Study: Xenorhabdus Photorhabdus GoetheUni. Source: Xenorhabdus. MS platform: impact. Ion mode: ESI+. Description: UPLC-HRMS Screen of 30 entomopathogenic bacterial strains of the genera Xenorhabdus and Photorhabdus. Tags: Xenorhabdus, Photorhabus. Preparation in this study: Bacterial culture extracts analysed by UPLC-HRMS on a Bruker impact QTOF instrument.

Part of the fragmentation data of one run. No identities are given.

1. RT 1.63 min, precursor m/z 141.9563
MZ,rel_int
99.953,24
102.044,24
115.053,89
116.970,25
117.056,100
118.060,29
120.046,37
126.014,28
128.049,31
128.935,23

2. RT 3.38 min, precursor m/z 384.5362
MZ,rel_int
101.069,32
110.069,100
155.091,29
217.118,13
235.119,13
237.126,10
259.134,26
266.124,30
315.152,19
363.178,28

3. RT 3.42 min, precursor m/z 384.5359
MZ,rel_int
101.069,31
110.070,100
155.092,31
207.124,12
217.118,13
249.098,11
259.135,25
266.124,36
315.153,23
363.177,31

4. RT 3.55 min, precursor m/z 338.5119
MZ,rel_int
110.070,52
129.100,17
147.111,20
217.132,14
226.128,24
226.155,18
240.125,15
244.165,100
274.153,16
312.152,19

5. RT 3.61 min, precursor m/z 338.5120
MZ,rel_int
110.070,53
129.101,21
147.112,26
217.133,16
226.128,27
240.126,24
244.165,100
274.153,15
298.156,13
312.152,17

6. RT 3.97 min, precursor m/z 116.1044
MZ,rel_int
100.943,12
114.089,9
116.105,100

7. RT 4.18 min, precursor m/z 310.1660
MZ,rel_int
104.051,87
120.079,17
129.101,16
130.084,9
147.111,24
217.133,23
226.154,11
244.165,100
245.128,14
245.168,16

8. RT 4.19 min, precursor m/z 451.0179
MZ,rel_int
110.069,12
129.101,11
185.163,25
211.144,15
213.123,43
240.137,17
355.713,24
447.256,13
449.228,11
451.019,100

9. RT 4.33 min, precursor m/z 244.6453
MZ,rel_int
98.059,45
103.053,23
105.068,80
106.071,74
110.070,21
120.079,63
122.095,14
129.101,23
154.072,100
224.116,14

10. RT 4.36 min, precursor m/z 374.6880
MZ,rel_int
104.051,13
147.112,19
167.081,77
185.092,35
217.133,21
226.155,11
233.095,35
244.165,100
245.149,15
245.167,14

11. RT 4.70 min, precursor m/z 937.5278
MZ,rel_int
213.123,50
296.196,38
395.264,30
427.301,42
445.311,50
626.349,29
707.412,30
725.418,100
726.423,37
937.534,44

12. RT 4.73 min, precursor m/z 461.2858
MZ,rel_int
99.090,33
110.070,26
223.155,18
251.150,16
367.270,16
409.292,44
410.295,13
427.303,100
428.306,28
459.328,26

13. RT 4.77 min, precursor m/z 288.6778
MZ,rel_int
110.070,100
111.073,6
116.069,78
117.072,5
138.065,5
178.134,16
223.155,41
224.159,5
251.150,36
252.153,6

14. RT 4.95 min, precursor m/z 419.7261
MZ,rel_int
155.080,14
183.149,12
213.087,12
217.133,12
230.113,100
245.128,11
252.134,9
337.223,28
365.218,23
399.202,10

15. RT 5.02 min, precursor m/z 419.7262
MZ,rel_int
155.081,12
183.149,11
213.087,11
217.133,11
230.113,100
231.116,9
245.128,10
252.134,9
337.223,24
365.218,24

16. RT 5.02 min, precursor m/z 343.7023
MZ,rel_int
112.085,17
142.096,32
156.094,13
157.108,10
169.108,18
197.103,16
214.130,58
229.154,100
230.157,12
311.183,14

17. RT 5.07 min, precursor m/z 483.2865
MZ,rel_int
183.149,8
211.144,12
215.139,100
216.142,10
308.197,5
316.187,7
417.741,7
474.283,11
474.783,5
483.288,7

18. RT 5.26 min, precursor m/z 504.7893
MZ,rel_int
116.069,10
213.087,8
226.119,4
230.113,100
231.117,10
468.247,6
504.786,4

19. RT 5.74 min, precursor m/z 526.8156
MZ,rel_int
116.069,17
213.124,12
229.154,69
425.209,10
441.764,27
442.266,13
474.744,11
524.280,17
524.779,10
526.816,100

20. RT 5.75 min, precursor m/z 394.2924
MZ,rel_int
114.090,51
134.095,31
142.085,100
162.091,71
171.149,68
190.086,93
199.144,31
213.160,28
312.228,88
388.259,32

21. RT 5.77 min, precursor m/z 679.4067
MZ,rel_int
116.069,4
213.123,100
214.127,10
229.154,10
244.129,7
312.193,5

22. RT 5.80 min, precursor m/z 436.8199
MZ,rel_int
128.106,20
134.096,24
154.085,35
166.086,14
269.186,46
279.170,100
280.173,15
336.228,26
392.770,20
411.297,12

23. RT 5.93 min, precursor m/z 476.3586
MZ,rel_int
139.085,66
140.088,5
237.159,100
238.163,16

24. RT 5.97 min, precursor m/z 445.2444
MZ,rel_int
136.074,100
155.080,20
217.133,31
229.154,97
235.144,93
245.128,36
263.139,44
286.176,26
383.228,85
399.202,44

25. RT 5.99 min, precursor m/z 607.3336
MZ,rel_int
116.069,70
200.139,55
230.113,79
312.228,100
435.265,37
473.312,47
492.798,79
493.300,38
586.397,59
587.401,34

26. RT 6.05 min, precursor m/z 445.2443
MZ,rel_int
134.095,63
202.191,54
213.159,37
263.196,30
312.228,54
326.243,49
343.236,100
343.737,37
399.778,90
400.280,39

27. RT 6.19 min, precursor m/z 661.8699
MZ,rel_int
101.069,4
245.113,100
246.116,10
397.244,7
455.266,4
496.313,13
583.322,11
661.872,4

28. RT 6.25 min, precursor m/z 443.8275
MZ,rel_int
114.090,36
134.095,81
142.085,78
185.165,30
213.160,89
312.228,67
326.243,100
343.236,24
374.244,62
443.827,39

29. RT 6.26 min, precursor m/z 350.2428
MZ,rel_int
114.091,6
116.069,8
129.101,15
134.094,9
213.159,7
231.090,17
232.098,31
256.099,6
347.141,27
348.148,100

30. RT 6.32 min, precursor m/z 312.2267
MZ,rel_int
99.078,19
100.037,30
128.033,38
134.095,100
140.105,30
153.064,30
162.092,75
168.101,20
171.148,44
190.086,19
